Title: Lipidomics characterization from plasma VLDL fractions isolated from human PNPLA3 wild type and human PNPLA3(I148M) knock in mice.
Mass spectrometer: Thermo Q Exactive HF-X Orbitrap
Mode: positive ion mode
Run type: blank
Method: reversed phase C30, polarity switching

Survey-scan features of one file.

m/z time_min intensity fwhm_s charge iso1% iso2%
269.1720 23.45 3.5e5 9 - - -
685.5893 23.45 2.9e5 8 - - -
271.2265 23.46 4.8e5 127 - - -
277.1404 23.46 4.3e5 27 - - -
232.1121 23.46 3.7e5 20 - - -
635.6151 23.46 3.2e5 11 - - -
1079.1021 23.48 4.0e5 16 - - -
843.8900 23.48 3.7e5 5 - - -
1049.0568 23.48 3.6e5 9 - - -
226.9513 23.48 3.4e5 14 - - -
690.6959 23.48 3.3e5 13 - - -
243.1088 23.48 3.3e5 16 - - -
567.4923 23.48 3.3e5 4 - - -
453.4664 23.48 3.2e5 14 - - -
477.4782 23.49 4.3e5 82 - - -
1063.1089 23.49 4.2e5 30 - - -
421.3518 23.49 4.1e5 18 - - -
201.1596 23.49 3.9e5 105 - - -
227.1002 23.49 3.8e5 19 - - -
279.0932 23.49 3.7e5 18 - - -
510.4779 23.49 3.6e5 14 - - -
244.1654 23.49 3.5e5 5 - - -
562.5752 23.49 3.1e5 9 - - -
317.1568 23.49 3.1e5 7 - - -
755.6773 23.51 4.7e5 206 - - -
207.1602 23.51 4.3e5 15 - - -
726.6112 23.51 3.8e5 49 - - -
211.1805 23.51 3.6e5 5 - - -
204.1172 23.51 3.0e5 4 - - -
359.1672 23.52 4.6e5 51 - - -
806.8145 23.52 4.2e5 34 - - -
929.9353 23.52 4.2e5 12 - - -
860.7647 23.52 3.6e5 27 - - -
229.1658 23.52 3.5e5 32 - - -
237.1332 23.52 3.2e5 13 - - -
1238.2467 23.53 3.9e5 21 - - -
214.1297 23.53 3.7e5 11 - - -
534.5440 23.53 3.4e5 8 - - -
559.5563 23.53 3.3e5 7 - - -
339.0513 23.55 4.0e5 53 - - -
